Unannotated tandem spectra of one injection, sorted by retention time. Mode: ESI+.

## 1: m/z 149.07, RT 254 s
121.140,100.0
131.165,27.1
107.118,21.6

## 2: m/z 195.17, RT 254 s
177.139,100.0
162.965,85.0
135.082,53.7
167.049,49.9
153.183,42.6
121.022,19.5
139.103,15.6
149.075,14.6
151.067,13.9
180.162,12.9
178.216,10.9
125.098,6.3
137.161,5.5
133.050,5.0
165.164,4.9
93.101,4.5
131.171,4.2
180.981,4.1

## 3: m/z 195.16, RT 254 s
177.145,100.0
163.110,89.6
135.042,69.8
167.124,52.7
153.163,40.1
121.079,19.2
151.166,18.5
149.195,17.4
139.174,13.2
180.105,12.6
133.141,9.0
137.076,8.8
159.186,8.4
152.157,7.2
125.066,6.3
165.150,6.1
113.063,4.4
109.082,4.2

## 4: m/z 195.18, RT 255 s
163.134,100.0
177.112,91.6
135.110,61.8
167.092,56.0
153.135,39.7
149.180,18.4
121.088,18.3
139.122,13.4
151.101,11.3
178.129,8.7
180.113,7.8
137.085,7.5
109.032,6.8
125.165,6.3
159.038,6.0
165.206,5.7
107.071,5.5
152.092,4.9

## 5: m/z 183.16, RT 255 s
151.020,100.0
165.121,68.6
123.073,50.7
155.063,40.0
137.111,20.0
141.110,15.9
109.126,14.9
127.117,9.5
125.119,7.1
95.068,5.6
147.142,5.6
139.099,4.2

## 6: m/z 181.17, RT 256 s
163.088,100.0
149.046,64.4
121.049,40.2
135.082,26.2
153.165,25.5
139.128,23.5
125.093,11.5
123.135,9.3
107.119,7.9
164.040,7.0
145.132,5.3
95.103,5.1
136.987,4.8

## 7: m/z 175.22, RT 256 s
147.155,100.0
157.056,40.7
133.043,37.1
119.104,22.9
160.169,12.9
142.083,9.8
105.089,9.5
131.120,8.5
129.083,6.9
143.154,5.1

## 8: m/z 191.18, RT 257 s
173.014,100.0
147.042,43.1
163.153,41.4
159.110,24.7
149.136,23.6
131.101,16.3
135.126,13.5
145.188,12.8
121.131,8.2
161.101,5.6
174.025,5.2
107.128,5.1
111.026,4.8

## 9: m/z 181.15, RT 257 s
163.113,100.0
149.035,72.6
121.094,40.8
139.052,29.2
153.090,28.3
135.146,25.5
123.049,12.0
137.173,8.9
125.114,8.5
111.064,6.4
145.096,5.2
95.069,5.0
164.130,4.9

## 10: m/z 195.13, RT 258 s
177.053,100.0
163.033,83.5
167.093,56.2
135.161,52.0
153.076,37.7
149.143,16.6
151.103,12.2
180.162,10.1
121.125,9.9
107.028,9.0
137.077,8.9
165.186,6.9
139.060,6.6
133.126,5.7
181.183,4.9
138.156,4.5
159.042,4.4
125.109,4.2

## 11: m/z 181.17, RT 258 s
163.090,100.0
149.032,72.7
121.055,40.0
153.077,30.6
139.183,26.0
135.067,23.6
123.136,10.8
125.056,9.8
107.033,8.7
145.099,5.6
166.203,5.2
164.106,4.8
111.108,4.7
95.072,4.0

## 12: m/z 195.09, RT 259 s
177.093,100.0
163.095,90.8
135.136,55.0
167.178,50.3
153.178,31.9
137.047,14.4
151.032,13.8
139.083,12.0
125.094,8.5
165.169,7.5
180.129,7.5
178.227,6.2
159.160,5.9
117.100,5.2
150.058,4.1

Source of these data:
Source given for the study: uncultured eukaryote
Mass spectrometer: LTQ XL
Preparation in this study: Seawater dissolved organic matter extracted on PPL resin, eluted with methanol; LTQ XL mass spectrometry.
Run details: method: LTQ XL; setting: pier seawater; extract: PPL resin solid-phase extraction, methanol eluate; material: marine dissolved organic matter from seawater
Study: SIO Pierwater Marine DOM extract by PPL Resin
MassIVE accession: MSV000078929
